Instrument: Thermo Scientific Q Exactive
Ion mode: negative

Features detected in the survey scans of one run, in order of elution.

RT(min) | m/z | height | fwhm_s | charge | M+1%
2.44 | 443.247 | 2.6e5 | 3 | - | -
2.45 | 284.195 | 1.4e6 | 6 | - | -
2.45 | 343.170 | 5.8e5 | 3 | - | -
2.45 | 404.229 | 4.0e5 | 6 | - | -
2.45 | 300.154 | 3.1e5 | 4 | - | -
2.45 | 219.176 | 3.1e5 | 3 | - | -
2.45 | 127.077 | 2.8e5 | 5 | - | -
2.45 | 167.038 | 6.7e5 | 6 | - | -
2.46 | 91.022 | 1.1e6 | 6 | - | -
2.46 | 253.181 | 1.3e6 | 6 | - | -
2.46 | 231.124 | 9.9e5 | 5 | - | -
2.46 | 285.244 | 8.4e5 | 5 | - | -
2.46 | 297.048 | 8.3e5 | 9 | - | -
2.46 | 265.181 | 5.7e5 | 6 | - | -
2.46 | 155.108 | 5.3e5 | 6 | - | -
2.46 | 386.300 | 4.5e5 | 6 | - | -
2.46 | 173.046 | 3.7e5 | 4 | - | -
2.46 | 272.159 | 3.5e5 | 2 | - | -
2.47 | 312.227 | 9.9e5 | 8 | - | -
2.47 | 396.348 | 9.8e5 | 5 | - | -
2.47 | 497.385 | 6.3e5 | 7 | - | -
2.47 | 208.062 | 4.5e5 | 4 | - | -
2.47 | 213.113 | 4.3e5 | 5 | - | -
2.47 | 282.179 | 3.9e5 | 2 | - | -
2.47 | 242.176 | 6.5e5 | 5 | - | -
2.47 | 443.339 | 4.0e5 | 3 | - | -
2.48 | 315.075 | 1.5e6 | 5 | - | -
2.48 | 613.506 | 9.8e5 | 3 | - | -
2.48 | 336.130 | 7.6e5 | 3 | - | -
2.48 | 442.289 | 5.3e5 | 2 | - | -
2.48 | 361.239 | 4.7e5 | 3 | - | -
2.48 | 201.077 | 4.5e5 | 8 | - | -
2.48 | 397.260 | 1.2e6 | 14 | - | -
2.48 | 221.155 | 7.6e5 | 5 | - | -
2.48 | 194.906 | 5.6e5 | 2 | - | -
2.48 | 371.066 | 5.5e5 | 2 | - | -
2.48 | 529.447 | 4.9e5 | 2 | - | -
2.48 | 511.364 | 4.9e5 | 3 | - | -
2.49 | 383.317 | 1.4e6 | 5 | - | -
2.49 | 209.155 | 1.2e6 | 5 | - | -
2.49 | 479.374 | 1.1e6 | 5 | - | -
2.49 | 353.233 | 8.4e5 | 15 | - | -
2.49 | 515.432 | 8.1e5 | 3 | - | -
2.49 | 425.254 | 8.0e5 | 8 | - | -
2.49 | 179.038 | 7.4e5 | 24 | - | -
2.49 | 343.150 | 5.7e5 | 4 | - | -
2.49 | 541.374 | 4.9e5 | 3 | - | -
2.49 | 373.046 | 4.9e5 | 6 | - | -
2.49 | 180.842 | 4.5e5 | 2 | - | -
2.49 | 637.542 | 4.2e5 | 2 | - | -
2.49 | 417.059 | 1.6e6 | 2 | - | -
2.49 | 381.229 | 8.8e5 | 14 | - | -
2.49 | 471.333 | 8.3e5 | 7 | - | -
2.49 | 511.328 | 6.4e5 | 5 | - | -
2.49 | 191.072 | 4.7e5 | 5 | - | -
2.49 | 201.113 | 4.2e5 | 9 | - | -
2.49 | 342.201 | 3.8e5 | 4 | - | -
2.50 | 339.218 | 1.5e6 | 13 | - | -
2.50 | 469.317 | 1.1e6 | 6 | - | -
2.50 | 367.212 | 1.0e6 | 15 | - | -
2.50 | 483.296 | 9.1e5 | 10 | - | -
2.50 | 418.598 | 8.9e5 | 2 | - | -
2.50 | 455.302 | 8.2e5 | 10 | - | -
2.50 | 411.275 | 7.5e5 | 15 | - | -
2.50 | 323.186 | 7.2e5 | 9 | - | -
2.50 | 239.166 | 5.3e5 | 9 | - | -
2.50 | 499.365 | 4.4e5 | 8 | - | -
2.50 | 417.646 | 1.2e6 | 2 | - | -
2.50 | 215.056 | 1.1e6 | 19 | - | -
2.50 | 471.297 | 1.0e6 | 10 | - | -
2.50 | 585.474 | 8.8e5 | 4 | - | -
2.50 | 457.227 | 8.0e5 | 3 | - | -
2.50 | 525.343 | 5.9e5 | 4 | - | -
2.51 | 399.275 | 1.6e6 | 13 | - | -
2.51 | 455.266 | 1.1e6 | 13 | - | -
2.51 | 441.323 | 1.1e6 | 13 | - | -
2.51 | 510.254 | 9.0e5 | 3 | - | -
2.51 | 513.343 | 6.9e5 | 5 | - | -
2.51 | 539.395 | 4.9e5 | 7 | - | -
2.51 | 418.050 | 9.4e5 | 2 | - | -
2.51 | 136.991 | 9.1e5 | 9 | - | -
2.52 | 385.260 | 1.6e6 | 15 | - | -
2.52 | 427.271 | 1.5e6 | 9 | - | -
2.52 | 416.995 | 1.5e6 | 4 | - | -
2.52 | 669.164 | 1.5e6 | 5 | - | -
2.52 | 441.287 | 1.4e6 | 8 | - | -
2.52 | 469.245 | 1.0e6 | 11 | - | -
2.52 | 469.280 | 9.1e5 | 11 | - | -
2.52 | 483.333 | 8.2e5 | 9 | - | -
2.52 | 400.242 | 6.8e5 | 6 | - | -
2.52 | 267.160 | 6.6e5 | 16 | - | -
2.52 | 453.249 | 6.6e5 | 8 | - | -
2.52 | 365.197 | 6.5e5 | 7 | - | -
2.52 | 499.219 | 5.1e5 | 4 | - | -
2.52 | 499.293 | 1.5e6 | 9 | - | -
2.52 | 397.222 | 1.3e6 | 12 | - | -
2.52 | 415.307 | 1.3e6 | 7 | - | -
2.52 | 333.091 | 1.2e6 | 4 | - | -
2.52 | 487.401 | 1.2e6 | 4 | - | -
2.52 | 372.248 | 1.1e6 | 6 | - | -
2.52 | 367.177 | 1.0e6 | 12 | - | -
2.52 | 519.282 | 9.3e5 | 9 | - | -
2.52 | 499.327 | 8.9e5 | 7 | - | -
2.52 | 335.223 | 8.7e5 | 7 | - | -
2.52 | 246.008 | 7.2e5 | 6 | - | -
2.52 | 527.323 | 6.3e5 | 4 | - | -
2.52 | 377.201 | 5.9e5 | 3 | - | -
2.52 | 695.565 | 5.7e5 | 3 | - | -
2.52 | 461.291 | 5.5e5 | 3 | - | -
2.52 | 326.205 | 5.5e5 | 5 | - | -
2.52 | 224.028 | 5.4e5 | 4 | - | -
2.52 | 485.204 | 4.8e5 | 2 | - | -
2.53 | 84.951 | 1.4e6 | 9 | - | -
2.53 | 509.289 | 1.3e6 | 4 | - | -
2.53 | 501.308 | 9.2e5 | 9 | - | -
2.53 | 499.255 | 8.3e5 | 14 | - | -
2.53 | 511.255 | 8.2e5 | 7 | - | -
2.53 | 511.305 | 7.2e5 | 3 | - | -
2.53 | 351.145 | 6.8e5 | 4 | - | -
2.53 | 315.218 | 6.4e5 | 6 | - | -
2.53 | 397.296 | 5.6e5 | 2 | - | -
2.53 | 497.349 | 5.0e5 | 2 | - | -
2.53 | 496.274 | 1.6e6 | 6 | - | -
2.53 | 404.311 | 1.5e6 | 7 | - | -
2.53 | 497.277 | 1.1e6 | 5 | - | -
2.53 | 412.344 | 9.8e5 | 5 | - | -
2.53 | 126.905 | 9.7e5 | 14 | - | -
2.53 | 336.160 | 6.8e5 | 5 | - | -
2.53 | 217.072 | 6.5e5 | 8 | - | -
2.54 | 498.290 | 1.5e6 | 4 | - | -
2.54 | 357.302 | 1.5e6 | 7 | - | -
2.54 | 265.149 | 1.5e6 | 6 | - | -
2.54 | 189.004 | 1.4e6 | 6 | - | -
2.54 | 429.195 | 1.4e6 | 7 | - | -
2.54 | 299.077 | 1.3e6 | 6 | - | -
2.54 | 411.240 | 1.1e6 | 17 | - | -
2.54 | 401.292 | 1.1e6 | 7 | - | -
2.54 | 501.235 | 8.9e5 | 13 | - | -
2.54 | 337.166 | 8.8e5 | 13 | - | -
2.54 | 457.318 | 8.4e5 | 9 | - | -
2.54 | 159.103 | 7.7e5 | 10 | - | -
2.54 | 381.157 | 7.6e5 | 13 | - | -
2.54 | 395.208 | 7.5e5 | 8 | - | -
2.54 | 395.171 | 7.0e5 | 12 | - | -
2.54 | 443.301 | 6.7e5 | 9 | - | -
2.54 | 115.921 | 6.7e5 | 4 | - | -
2.54 | 339.109 | 5.7e5 | 4 | - | -
2.54 | 441.249 | 1.6e6 | 6 | - | -
2.54 | 241.057 | 1.5e6 | 7 | - | -
2.54 | 501.270 | 1.2e6 | 11 | - | -
2.54 | 245.067 | 1.1e6 | 16 | - | -
2.54 | 405.178 | 1.1e6 | 13 | - | -
2.54 | 117.019 | 9.4e5 | 7 | - | -
2.54 | 445.281 | 9.3e5 | 11 | - | -
2.54 | 531.275 | 8.5e5 | 4 | - | -
2.54 | 312.172 | 8.4e5 | 5 | - | -
2.54 | 353.125 | 8.2e5 | 13 | - | -
2.54 | 100.737 | 5.6e5 | 2 | - | -
2.55 | 429.249 | 1.5e6 | 15 | - | -
2.55 | 383.208 | 1.5e6 | 13 | - | -
2.55 | 311.114 | 1.2e6 | 14 | - | -
2.55 | 311.187 | 1.1e6 | 13 | - | -
2.55 | 301.093 | 1.1e6 | 15 | - | -
2.55 | 517.302 | 7.9e5 | 11 | - | -
2.55 | 383.136 | 6.5e5 | 4 | - | -
2.55 | 425.327 | 6.4e5 | 5 | - | -
2.55 | 389.878 | 6.3e5 | 4 | - | -
2.55 | 390.006 | 5.7e5 | 2 | - | -
2.55 | 459.188 | 5.3e5 | 5 | - | -
2.55 | 253.181 | 4.9e5 | 2 | - | -
2.55 | 369.228 | 1.2e6 | 12 | - | -
2.55 | 323.151 | 1.0e6 | 14 | - | -
2.55 | 529.266 | 1.0e6 | 13 | - | -
2.55 | 485.312 | 9.4e5 | 7 | - | -
2.55 | 667.533 | 8.8e5 | 3 | - | -
2.55 | 557.443 | 8.2e5 | 5 | - | -
2.55 | 344.180 | 8.2e5 | 12 | - | -
2.55 | 586.513 | 7.7e5 | 9 | - | -
2.55 | 421.226 | 7.7e5 | 5 | - | -
2.55 | 223.134 | 7.6e5 | 6 | - | -
2.55 | 453.213 | 7.5e5 | 5 | - | -
2.55 | 337.130 | 7.4e5 | 8 | - | -
2.55 | 427.161 | 7.3e5 | 4 | - | -
2.55 | 453.286 | 7.0e5 | 7 | - | -
2.55 | 527.250 | 7.0e5 | 2 | - | -
2.55 | 277.108 | 6.8e5 | 5 | - | -
2.55 | 543.318 | 6.1e5 | 5 | - | -
2.55 | 269.067 | 5.8e5 | 3 | - | -
2.55 | 174.049 | 5.7e5 | 10 | - | -
2.55 | 321.134 | 5.1e5 | 2 | - | -
2.56 | 443.265 | 1.5e6 | 11 | - | -
2.56 | 413.255 | 1.4e6 | 12 | - | -
2.56 | 429.286 | 1.2e6 | 10 | - | -
2.56 | 485.276 | 1.0e6 | 11 | - | -
2.56 | 547.276 | 8.6e5 | 6 | - | -
2.56 | 497.312 | 8.4e5 | 8 | - | -
2.56 | 372.276 | 8.1e5 | 5 | - | -
2.56 | 403.161 | 7.8e5 | 11 | - | -
2.56 | 529.302 | 7.3e5 | 11 | - | -
2.56 | 243.197 | 7.1e5 | 5 | - | -
